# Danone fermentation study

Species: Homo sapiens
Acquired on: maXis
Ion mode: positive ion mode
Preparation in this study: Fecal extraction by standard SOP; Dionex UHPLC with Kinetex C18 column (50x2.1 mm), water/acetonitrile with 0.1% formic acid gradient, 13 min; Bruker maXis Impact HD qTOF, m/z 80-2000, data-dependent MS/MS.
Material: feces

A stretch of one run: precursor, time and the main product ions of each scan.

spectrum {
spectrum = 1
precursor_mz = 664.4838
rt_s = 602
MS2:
117.0909[100]
389.2520[93]
447.2941[92]
186.1232[90]
621.4216[78]
267.1779[71]
467.3083[70]
563.3768[61]
505.3318[58]
305.8693[57]
247.8293[56]
215.1471[55]
175.1331[54]
99.0794[53]
363.9158[49]
496.3260[48]
438.2853[46]
364.2493[44]
157.1203[41]
371.2388[40]
409.2699[40]
380.2474[40]
}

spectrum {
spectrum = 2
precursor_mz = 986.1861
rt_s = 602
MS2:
986.1845[100]
679.4551[65]
737.4948[45]
563.3737[41]
795.5397[40]
621.4158[38]
853.5811[34]
175.1307[34]
911.6255[33]
447.2933[31]
965.6647[30]
966.6648[29]
505.3335[29]
966.1502[25]
87.0438[25]
796.5558[25]
984.1996[20]
983.7162[19]
506.3369[19]
117.0902[18]
233.1757[18]
969.6636[16]
}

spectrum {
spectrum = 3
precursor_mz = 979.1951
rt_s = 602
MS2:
975.1583[100]
87.0439[86]
117.0901[80]
175.1324[68]
795.5408[57]
389.2544[56]
233.1716[52]
563.3751[49]
621.4097[47]
679.4615[47]
101.0971[46]
302.2052[45]
244.1625[44]
115.0744[43]
99.0828[42]
975.6772[40]
273.1874[40]
737.5022[37]
215.1567[36]
157.1234[33]
360.2475[32]
680.4490[31]
}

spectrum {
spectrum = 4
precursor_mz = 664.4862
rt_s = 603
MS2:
447.2942[100]
81.0310[94]
305.8714[76]
621.4153[76]
505.3319[73]
186.1243[69]
267.1761[68]
563.3682[68]
247.8284[64]
661.4496[58]
117.0894[57]
409.2664[56]
389.2461[56]
306.2007[55]
467.3105[54]
525.3560[54]
380.2436[53]
622.4243[49]
175.1311[45]
87.0428[43]
438.2891[43]
273.1852[43]
}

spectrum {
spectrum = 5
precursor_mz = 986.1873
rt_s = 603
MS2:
986.1838[100]
621.4205[48]
87.0428[36]
966.1539[34]
117.0919[30]
795.5427[30]
911.6292[27]
984.2068[25]
505.3365[25]
175.1289[25]
737.4963[25]
853.5864[22]
447.2951[22]
563.3821[21]
99.0814[21]
679.4525[21]
389.2527[18]
796.5472[17]
965.6525[16]
983.7036[15]
912.6169[15]
157.1211[14]
}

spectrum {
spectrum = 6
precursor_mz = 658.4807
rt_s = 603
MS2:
117.0909[100]
447.2944[68]
247.8318[67]
317.1734[63]
438.2971[52]
467.3129[46]
563.3756[43]
505.3363[42]
438.7908[37]
409.7736[36]
186.1227[36]
380.7512[34]
81.0286[34]
175.1322[34]
409.2664[34]
215.1451[33]
389.2538[32]
87.0434[30]
267.1789[29]
305.8693[29]
244.1625[27]
545.3672[27]
}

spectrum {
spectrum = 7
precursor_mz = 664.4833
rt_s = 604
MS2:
267.1769[100]
447.2907[97]
505.3330[92]
117.0915[88]
305.8689[79]
621.4199[72]
186.1238[70]
563.3781[68]
438.2892[67]
389.2497[66]
247.8283[58]
175.1315[54]
99.0793[51]
233.1740[49]
81.0304[48]
661.4470[47]
380.2440[46]
409.2664[45]
525.3496[44]
564.3779[42]
273.1890[42]
313.1968[42]
}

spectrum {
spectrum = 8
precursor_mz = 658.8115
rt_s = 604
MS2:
447.2912[100]
438.2804[98]
175.1273[95]
247.8324[95]
81.0302[92]
99.0804[90]
389.2501[90]
317.1722[83]
467.3080[77]
117.0913[73]
496.3275[71]
409.2707[70]
467.8034[69]
233.1780[63]
525.3557[63]
554.3726[59]
267.1770[59]
621.4144[58]
380.2425[54]
87.0434[47]
248.1611[47]
215.1410[43]
}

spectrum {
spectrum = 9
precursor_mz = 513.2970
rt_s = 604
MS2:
142.9371[100]
513.3002[69]
144.9442[17]
160.9472[16]
510.6072[13]
283.1740[12]
124.1250[12]
241.1845[12]
511.4038[11]
226.1873[10]
510.3955[10]
465.3762[9]
500.2368[8]
390.1787[8]
244.9484[7]
311.1612[7]
469.3119[7]
473.2668[6]
495.4615[6]
}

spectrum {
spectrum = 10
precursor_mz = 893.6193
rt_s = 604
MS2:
893.6208[100]
891.6351[22]
891.1462[17]
157.1242[14]
783.5671[10]
175.1296[9]
337.1019[9]
890.6696[9]
539.2372[8]
388.2430[8]
540.2482[7]
784.2008[7]
723.5193[6]
371.7273[6]
553.5183[6]
233.1780[6]
242.2960[6]
613.4238[6]
742.4835[6]
815.0616[6]
833.9786[6]
841.6129[6]
}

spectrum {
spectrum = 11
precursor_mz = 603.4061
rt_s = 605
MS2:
603.4088[100]
365.1356[18]
319.1902[11]
186.1251[9]
601.4767[8]
293.1987[8]
215.1298[7]
401.8648[7]
601.4358[7]
337.1043[7]
205.9748[6]
583.4275[6]
166.1013[6]
600.4626[6]
333.1944[6]
188.9114[5]
320.7414[5]
261.0836[5]
389.2743[5]
586.5621[5]
515.3282[5]
281.0837[4]
}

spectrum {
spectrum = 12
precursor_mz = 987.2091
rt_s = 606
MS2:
987.2050[100]
87.0443[25]
679.4595[22]
737.5026[20]
505.3346[15]
966.1582[14]
621.4202[14]
563.3821[13]
853.5916[12]
965.6637[11]
911.6274[10]
984.2021[10]
447.2921[10]
795.5411[9]
984.7235[9]
969.6768[8]
983.7170[8]
738.5074[7]
389.2525[7]
985.2473[6]
796.5547[6]
115.0741[6]
}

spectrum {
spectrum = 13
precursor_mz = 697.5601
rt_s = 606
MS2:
697.5581[100]
695.4813[19]
695.5123[19]
694.9762[14]
695.5513[13]
695.2271[11]
694.6053[10]
695.9751[9]
667.4890[8]
244.1628[7]
696.0101[7]
337.1030[6]
369.2582[6]
166.1377[6]
435.2916[5]
117.0885[5]
319.2192[5]
121.0680[5]
554.8759[5]
279.2035[5]
311.2969[5]
694.3557[4]
}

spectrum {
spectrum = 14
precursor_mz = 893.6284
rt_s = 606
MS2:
893.6260[100]
891.6477[20]
891.1432[11]
81.0361[10]
87.0437[9]
117.0964[8]
783.5174[7]
353.2296[7]
783.8947[7]
603.4244[7]
260.1888[6]
348.2653[6]
724.5535[6]
842.2363[6]
203.1312[6]
889.2888[6]
198.0793[6]
319.1935[6]
722.5264[5]
723.5528[5]
890.6779[5]
195.0994[5]
}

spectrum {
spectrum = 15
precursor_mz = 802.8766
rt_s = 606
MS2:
802.8862[100]
801.2222[42]
87.0427[36]
800.8882[34]
800.5571[26]
799.6079[20]
117.0905[15]
799.5205[15]
783.8781[14]
800.0273[14]
784.2145[13]
203.1300[10]
157.1028[9]
801.0227[9]
467.3033[8]
151.1402[8]
783.5409[8]
200.1160[8]
787.2251[7]
799.9068[7]
798.8029[7]
800.2355[7]
}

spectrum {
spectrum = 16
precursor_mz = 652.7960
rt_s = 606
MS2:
337.1049[100]
338.1043[18]
}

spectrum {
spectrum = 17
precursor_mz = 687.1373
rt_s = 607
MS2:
687.1415[100]
685.4360[80]
685.4940[49]
668.1324[30]
667.4611[27]
667.7736[18]
186.1218[17]
684.4220[15]
685.1634[14]
244.1642[14]
684.4545[12]
273.1882[12]
115.0764[11]
684.5922[10]
684.8220[9]
286.2000[9]
680.1429[8]
117.0889[8]
667.7037[8]
363.2411[7]
385.2346[7]
386.2390[7]
}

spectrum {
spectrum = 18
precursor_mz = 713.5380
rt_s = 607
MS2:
401.2310[100]
713.5363[97]
402.2353[27]
711.4796[23]
711.8262[22]
711.5615[19]
710.8268[18]
711.1376[16]
604.9160[14]
667.4466[11]
668.1272[10]
711.4287[10]
679.9313[8]
176.1477[8]
422.2995[8]
168.1149[7]
335.1921[7]
313.2019[6]
417.2561[6]
429.7756[6]
677.4475[6]
247.0775[6]
}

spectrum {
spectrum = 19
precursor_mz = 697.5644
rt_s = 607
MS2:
697.5618[100]
695.5436[9]
389.2354[9]
221.2761[8]
695.5052[8]
403.2665[6]
656.6011[4]
75.0423[3]
639.4975[3]
695.9876[3]
81.0350[3]
473.9780[3]
293.1841[3]
691.7549[3]
273.1761[3]
401.2098[3]
102.9990[3]
286.8609[3]
115.0725[3]
656.5280[3]
694.5558[3]
695.2184[3]
}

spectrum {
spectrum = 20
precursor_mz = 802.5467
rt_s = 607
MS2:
802.5437[100]
800.8920[34]
800.5657[21]
800.6004[20]
799.5670[18]
799.6162[12]
273.1894[12]
145.0858[10]
447.2844[9]
765.4915[9]
799.4802[9]
116.9667[8]
99.0808[8]
87.0459[8]
231.1931[7]
731.5947[7]
767.9013[7]
452.2903[7]
670.4400[7]
783.5460[7]
800.0317[7]
665.3949[6]
}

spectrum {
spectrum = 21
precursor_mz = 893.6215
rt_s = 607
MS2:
893.6287[100]
891.1393[18]
891.6578[18]
99.0795[10]
842.9420[9]
611.4017[9]
145.0827[8]
667.4816[7]
87.0420[7]
539.2373[7]
873.1047[7]
337.1063[7]
471.3266[6]
132.9926[6]
889.9612[6]
267.8351[6]
81.0710[5]
841.9260[5]
175.8575[5]
889.6551[5]
115.0741[5]
456.9741[5]
}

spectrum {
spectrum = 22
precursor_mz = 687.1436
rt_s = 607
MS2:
687.1423[100]
685.4343[94]
175.1340[19]
117.0905[19]
685.1544[16]
685.5455[13]
683.4853[13]
81.0308[10]
186.1232[10]
679.8197[10]
101.0713[10]
389.2561[10]
684.5164[9]
684.8182[8]
467.3054[8]
403.2504[8]
683.5426[8]
684.4869[8]
681.2849[7]
685.3439[7]
286.8582[7]
244.1705[7]
}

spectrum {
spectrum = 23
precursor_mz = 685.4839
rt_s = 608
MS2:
447.2854[100]
403.2478[81]
87.0429[77]
117.0888[77]
233.1729[77]
667.7804[75]
683.4246[67]
203.1364[66]
267.1844[63]
401.2360[63]
683.5231[61]
683.9505[61]
679.4573[49]
683.4765[49]
186.1225[48]
380.2566[48]
561.3732[48]
367.1498[47]
573.9249[45]
344.9099[43]
603.4026[42]
273.1913[41]
}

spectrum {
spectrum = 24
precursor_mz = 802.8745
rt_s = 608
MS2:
802.8821[100]
800.5631[44]
801.2241[40]
799.6216[23]
800.8812[22]
87.0432[21]
799.5731[17]
203.1264[15]
799.5258[13]
101.0695[12]
445.2738[8]
186.1185[8]
200.1210[8]
523.3154[8]
676.6788[8]
764.9588[7]
353.8958[7]
799.9402[7]
443.7350[7]
747.4937[7]
784.5408[7]
801.0241[7]
}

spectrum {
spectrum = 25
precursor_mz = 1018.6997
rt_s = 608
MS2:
1018.6992[100]
1016.2215[32]
1015.7267[25]
989.6848[23]
1016.7491[16]
1015.2123[15]
622.4211[13]
365.1361[11]
447.3008[10]
989.1674[9]
1015.7941[9]
1014.7049[9]
1016.0743[9]
784.8826[8]
990.1885[8]
968.7995[8]
677.4621[8]
1015.8460[8]
679.4799[8]
391.2782[7]
917.9137[7]
782.4997[7]
}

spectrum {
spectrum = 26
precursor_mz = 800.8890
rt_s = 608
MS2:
800.8853[100]
117.0873[77]
797.6065[57]
799.2389[49]
87.0436[46]
797.5409[40]
175.1323[39]
798.6110[38]
203.1292[36]
81.0265[35]
796.6117[35]
783.8808[34]
331.2202[32]
798.7295[32]
641.4296[29]
99.0788[25]
783.5451[25]
796.5475[24]
253.1960[24]
475.2743[24]
620.4204[24]
793.5364[24]
}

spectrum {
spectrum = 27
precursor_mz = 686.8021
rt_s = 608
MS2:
686.8066[100]
684.8118[11]
117.0884[9]
667.7869[8]
467.2991[8]
679.4702[8]
336.9698[7]
233.1774[7]
684.5402[7]
186.1232[6]
267.1786[6]
667.4492[5]
684.4460[5]
685.1514[5]
418.2983[5]
622.4117[5]
670.4458[5]
408.2657[5]
248.1631[5]
261.1731[5]
683.4529[5]
683.5317[5]
}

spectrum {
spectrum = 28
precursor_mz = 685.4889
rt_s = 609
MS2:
380.2519[100]
157.1200[99]
175.1322[99]
667.7745[99]
186.1243[87]
683.2058[86]
324.8712[85]
682.4464[82]
403.2385[81]
351.2276[78]
227.8184[73]
247.8260[73]
680.1505[69]
81.0299[68]
235.1561[68]
514.2953[63]
683.5256[60]
285.8379[59]
408.2454[59]
305.8678[56]
683.5606[56]
367.1347[54]
}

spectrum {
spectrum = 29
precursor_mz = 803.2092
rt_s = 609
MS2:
803.2162[100]
801.5628[79]
800.8869[59]
801.2130[57]
800.5555[55]
799.5742[31]
799.6344[29]
800.6318[24]
87.0438[24]
175.1338[23]
313.2036[18]
640.4960[16]
800.4734[16]
783.8724[15]
737.4859[14]
438.2771[14]
400.7514[14]
799.2245[14]
719.5001[13]
215.1403[13]
229.1448[12]
117.0895[12]
}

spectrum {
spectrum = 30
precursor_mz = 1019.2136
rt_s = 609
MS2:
1019.2094[100]
1017.6972[67]
1016.7308[29]
1016.2283[27]
990.6895[14]
1015.6897[10]
1015.7721[8]
1015.3387[7]
737.4850[7]
87.0455[7]
117.0905[7]
970.6663[7]
990.1862[6]
991.1747[6]
1017.0750[6]
505.3335[6]
151.8378[6]
1015.0313[5]
487.3094[5]
699.0061[5]
272.0968[5]
1016.6408[5]
}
